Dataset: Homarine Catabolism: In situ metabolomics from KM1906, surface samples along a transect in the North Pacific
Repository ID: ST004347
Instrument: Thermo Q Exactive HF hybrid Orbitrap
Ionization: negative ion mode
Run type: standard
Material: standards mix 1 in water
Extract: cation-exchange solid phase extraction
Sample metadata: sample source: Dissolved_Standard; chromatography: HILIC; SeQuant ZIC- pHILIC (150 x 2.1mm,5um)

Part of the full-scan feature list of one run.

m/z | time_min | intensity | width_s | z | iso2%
446.152 | 11.69 | 2.7e5 | 11 | - | -
343.114 | 11.69 | 1.3e5 | 10 | - | -
377.030 | 11.69 | 7.8e4 | 8 | - | -
333.066 | 11.71 | 2.2e5 | 9 | - | -
170.984 | 11.71 | 2.1e5 | 15 | - | -
292.892 | 11.71 | 1.3e5 | 33 | - | -
355.048 | 11.71 | 1.1e5 | 9 | - | -
530.128 | 11.71 | 1.1e5 | 12 | - | -
146.097 | 11.71 | 7.0e4 | 15 | - | -
89.023 | 11.71 | 5.5e4 | 11 | - | -
361.977 | 11.71 | 4.9e4 | 9 | - | -
283.630 | 11.72 | 7.3e4 | 40 | - | -
84.008 | 11.75 | 2.1e5 | 60 | - | -
228.004 | 11.75 | 1.6e5 | 16 | - | -
293.976 | 11.75 | 1.1e5 | 14 | - | -
530.173 | 11.77 | 2.2e5 | 9 | - | -
313.931 | 11.77 | 9.7e4 | 112 | - | -
171.139 | 11.77 | 6.5e4 | 10 | - | -
377.075 | 11.80 | 8.4e4 | 8 | - | -
293.054 | 11.80 | 7.2e4 | 9 | - | -
100.076 | 11.81 | 7.0e4 | 15 | - | -
63.961 | 11.81 | 6.8e4 | 17 | - | -
117.928 | 11.81 | 6.8e4 | 5 | - | -
170.045 | 11.83 | 2.7e5 | 14 | - | -
146.097 | 11.83 | 5.6e4 | 7 | - | -
232.021 | 11.84 | 1.3e5 | 10 | - | -
256.237 | 11.84 | 7.5e4 | 17 | - | -
316.003 | 11.84 | 5.9e4 | 8 | - | -
147.029 | 11.84 | 5.7e4 | 11 | - | -
399.102 | 11.84 | 5.0e4 | 6 | - | -
91.021 | 11.86 | 2.6e5 | 30 | - | -
157.011 | 11.86 | 9.8e4 | 39 | - | -
74.992 | 11.86 | 6.2e4 | 13 | - | -
118.050 | 11.86 | 5.2e4 | 10 | - | -
362.022 | 11.87 | 1.3e5 | 10 | - | -
152.534 | 11.87 | 8.8e4 | 8 | - | -
61.037 | 11.87 | 7.6e4 | 26 | - | -
258.922 | 11.89 | 7.7e4 | 26 | - | -
440.000 | 11.90 | 9.7e4 | 12 | - | -
355.979 | 11.90 | 7.6e4 | 18 | - | -
350.041 | 11.93 | 1.9e5 | 13 | - | -
321.088 | 11.93 | 8.0e4 | 10 | - | -
135.035 | 11.93 | 6.5e4 | 23 | - | -
145.051 | 11.95 | 1.9e5 | 8 | - | -
136.051 | 11.95 | 1.4e5 | 10 | - | -
95.024 | 11.95 | 1.3e5 | 7 | - | -
336.899 | 11.95 | 1.1e5 | 26 | - | -
163.062 | 11.95 | 1.0e5 | 6 | - | -
120.056 | 11.95 | 9.8e4 | 5 | - | -
123.055 | 11.95 | 9.7e4 | 7 | - | -
130.040 | 11.95 | 7.3e4 | 8 | - | -
272.884 | 11.96 | 5.9e4 | 6 | - | -
68.013 | 11.98 | 1.9e5 | 14 | - | -
397.024 | 11.98 | 9.7e4 | 18 | - | -
88.003 | 11.98 | 7.9e4 | 6 | - | -
376.045 | 11.98 | 5.2e4 | 12 | - | -
195.939 | 11.98 | 3.9e4 | 7 | - | -
212.240 | 12.00 | 1.3e5 | 9 | - | -
234.932 | 12.00 | 8.7e4 | 28 | - | -
177.033 | 12.00 | 8.2e4 | 19 | - | -
137.940 | 12.00 | 7.8e4 | 11 | - | -
406.903 | 12.00 | 6.2e4 | 11 | - | -
208.020 | 12.01 | 1.6e5 | 16 | - | -
273.993 | 12.03 | 8.9e4 | 14 | - | -
150.937 | 12.04 | 5.7e4 | 15 | - | -
423.030 | 12.06 | 2.2e5 | 20 | - | -
320.012 | 12.06 | 2.0e5 | 15 | - | -
218.067 | 12.06 | 1.2e5 | 18 | - | -
61.027 | 12.06 | 7.1e4 | 6 | - | -
397.989 | 12.07 | 8.0e4 | 11 | - | -
195.906 | 12.07 | 7.5e4 | 20 | - | -
143.045 | 12.07 | 7.0e4 | 13 | - | -
176.026 | 12.09 | 1.8e5 | 19 | - | -
121.051 | 12.09 | 1.4e5 | 6 | - | -
131.035 | 12.09 | 1.3e5 | 10 | - | -
105.045 | 12.09 | 1.1e5 | 8 | - | -
256.237 | 12.09 | 7.4e4 | 9 | - | -
163.062 | 12.10 | 1.2e5 | 13 | - | -
107.024 | 12.10 | 6.4e4 | 9 | - | -
137.035 | 12.10 | 4.3e4 | 5 | - | -
313.985 | 12.10 | 4.3e4 | 7 | - | -
200.057 | 12.12 | 7.1e4 | 14 | - | -
177.078 | 12.12 | 6.0e4 | 9 | - | -
91.029 | 12.13 | 2.4e5 | 13 | - | -
92.024 | 12.13 | 1.7e5 | 11 | - | -
123.055 | 12.13 | 1.4e5 | 11 | - | -
120.056 | 12.13 | 1.3e5 | 11 | - | -
66.009 | 12.13 | 1.1e5 | 7 | - | -
95.024 | 12.13 | 1.1e5 | 8 | - | -
81.045 | 12.13 | 9.0e4 | 12 | - | -
110.035 | 12.13 | 8.9e4 | 9 | - | -
133.051 | 12.13 | 8.8e4 | 11 | - | -
349.185 | 12.13 | 8.4e4 | 8 | - | -
186.078 | 12.13 | 8.2e4 | 9 | - | -
302.035 | 12.13 | 8.2e4 | 13 | - | -
147.067 | 12.13 | 7.2e4 | 9 | - | -
198.078 | 12.13 | 6.3e4 | 7 | - | -
348.054 | 12.15 | 2.2e5 | 16 | - | -
236.063 | 12.15 | 1.4e5 | 18 | - | -
171.067 | 12.15 | 1.0e5 | 11 | - | -
150.066 | 12.15 | 9.4e4 | 10 | - | -
61.036 | 12.15 | 9.3e4 | 46 | - | -
89.023 | 12.15 | 6.4e4 | 26 | - | -
124.051 | 12.17 | 7.1e4 | 33 | - | -
182.058 | 12.18 | 2.7e5 | 20 | - | -
199.170 | 12.18 | 8.7e4 | 67 | - | -
138.066 | 12.18 | 6.6e4 | 9 | - | -
215.083 | 12.20 | 6.4e4 | 13 | - | -
71.013 | 12.20 | 6.3e4 | 13 | - | -
78.958 | 12.21 | 2.1e5 | 19 | - | -
212.132 | 12.21 | 1.5e5 | 55 | - | -
227.033 | 12.21 | 1.0e5 | 52 | - | -
111.019 | 12.21 | 7.2e4 | 20 | - | -
145.051 | 12.23 | 2.3e5 | 11 | - | -
118.040 | 12.23 | 1.6e5 | 5 | - | -
115.003 | 12.23 | 1.4e5 | 15 | - | -
130.040 | 12.23 | 1.1e5 | 11 | - | -
175.062 | 12.23 | 1.0e5 | 10 | - | -
162.067 | 12.23 | 7.1e4 | 9 | - | -
90.009 | 12.23 | 6.9e4 | 11 | - | -
122.035 | 12.24 | 9.3e4 | 11 | - | -
305.081 | 12.24 | 9.2e4 | 18 | - | -
259.977 | 12.24 | 7.2e4 | 18 | - | -
287.050 | 12.26 | 9.1e4 | 9 | - | -
63.961 | 12.26 | 6.4e4 | 10 | - | -
397.130 | 12.26 | 5.6e4 | 8 | - | -
61.001 | 12.27 | 1.8e5 | 7 | - | -
194.004 | 12.29 | 1.7e5 | 13 | - | -
329.061 | 12.29 | 6.1e4 | 10 | - | -
124.076 | 12.29 | 4.3e4 | 8 | - | -
305.996 | 12.30 | 1.9e5 | 13 | - | -
130.050 | 12.30 | 7.8e4 | 12 | - | -
351.043 | 12.30 | 5.6e4 | 7 | - | -
211.913 | 12.32 | 2.5e5 | 6 | - | -
84.008 | 12.32 | 2.0e5 | 120 | - | -
86.516 | 12.32 | 1.2e5 | 9 | - | -
257.998 | 12.32 | 8.7e4 | 12 | - | -
88.003 | 12.32 | 5.6e4 | 18 | - | -
80.974 | 12.32 | 5.0e4 | 5 | - | -
348.006 | 12.33 | 2.3e5 | 11 | - | -
114.019 | 12.33 | 1.0e5 | 20 | - | -
383.973 | 12.33 | 6.7e4 | 11 | - | -
212.240 | 12.35 | 1.8e5 | 18 | - | -
147.029 | 12.35 | 7.3e4 | 24 | - | -
74.024 | 12.37 | 2.5e5 | 16 | - | -
82.040 | 12.37 | 9.1e4 | 10 | - | -
121.051 | 12.37 | 7.1e4 | 5 | - | -
486.060 | 12.37 | 6.0e4 | 5 | - | -
107.035 | 12.38 | 2.9e5 | 7 | - | -
269.044 | 12.38 | 1.6e5 | 12 | - | -
393.053 | 12.38 | 8.6e4 | 8 | - | -
130.040 | 12.38 | 8.5e4 | 5 | - | -
123.055 | 12.38 | 8.0e4 | 5 | - | -
105.045 | 12.38 | 7.4e4 | 7 | - | -
171.067 | 12.38 | 6.3e4 | 6 | - | -
218.005 | 12.40 | 2.5e5 | 13 | - | -
283.630 | 12.40 | 6.9e4 | 7 | - | -
96.008 | 12.41 | 4.9e4 | 19 | - | -
94.029 | 12.41 | 3.3e4 | 6 | - | -
268.052 | 12.43 | 1.3e5 | 16 | - | -
136.051 | 12.44 | 1.1e5 | 10 | - | -
148.051 | 12.44 | 9.1e4 | 10 | - | -
124.052 | 12.44 | 7.8e4 | 16 | - | -
204.088 | 12.44 | 4.1e4 | 6 | - | -
155.946 | 12.46 | 1.7e5 | 12 | - | -
292.892 | 12.46 | 9.8e4 | 9 | - | -
85.028 | 12.46 | 8.3e4 | 40 | - | -
61.018 | 12.47 | 3.0e5 | 11 | - | -
211.912 | 12.47 | 2.8e5 | 7 | - | -
329.023 | 12.47 | 9.2e4 | 18 | - | -
174.962 | 12.49 | 7.6e4 | 53 | - | -
78.966 | 12.49 | 7.3e4 | 16 | - | -
298.914 | 12.49 | 6.4e4 | 8 | - | -
94.931 | 12.49 | 4.8e4 | 6 | - | -
94.990 | 12.50 | 8.7e4 | 8 | - | -
171.139 | 12.50 | 6.8e4 | 27 | - | -
129.055 | 12.50 | 5.9e4 | 34 | - | -
310.903 | 12.52 | 1.6e5 | 18 | - | -
262.908 | 12.54 | 8.1e4 | 12 | - | -
300.905 | 12.55 | 8.4e4 | 10 | - | -
215.082 | 12.55 | 5.8e4 | 11 | - | -
315.069 | 12.55 | 4.9e4 | 6 | - | -
216.921 | 12.57 | 7.4e4 | 12 | - | -
93.018 | 12.58 | 6.1e4 | 19 | - | -
293.087 | 12.60 | 1.3e5 | 13 | - | -
99.008 | 12.60 | 8.0e4 | 19 | - | -
89.023 | 12.60 | 6.4e4 | 18 | - | -
63.961 | 12.61 | 6.5e4 | 19 | - | -
300.991 | 12.63 | 1.2e5 | 17 | - | -
212.134 | 12.63 | 1.1e5 | 6 | - | -
124.073 | 12.63 | 5.2e4 | 32 | - | -
260.999 | 12.64 | 2.9e5 | 15 | - | -
82.040 | 12.64 | 1.5e5 | 14 | - | -
212.018 | 12.64 | 1.4e5 | 133 | - | -
366.963 | 12.64 | 7.8e4 | 9 | - | -
61.001 | 12.66 | 2.5e5 | 11 | - | -
123.055 | 12.66 | 1.3e5 | 12 | - | -
65.013 | 12.69 | 3.0e5 | 8 | - | -
92.024 | 12.69 | 2.8e5 | 9 | - | -
68.013 | 12.69 | 2.8e5 | 6 | - | -
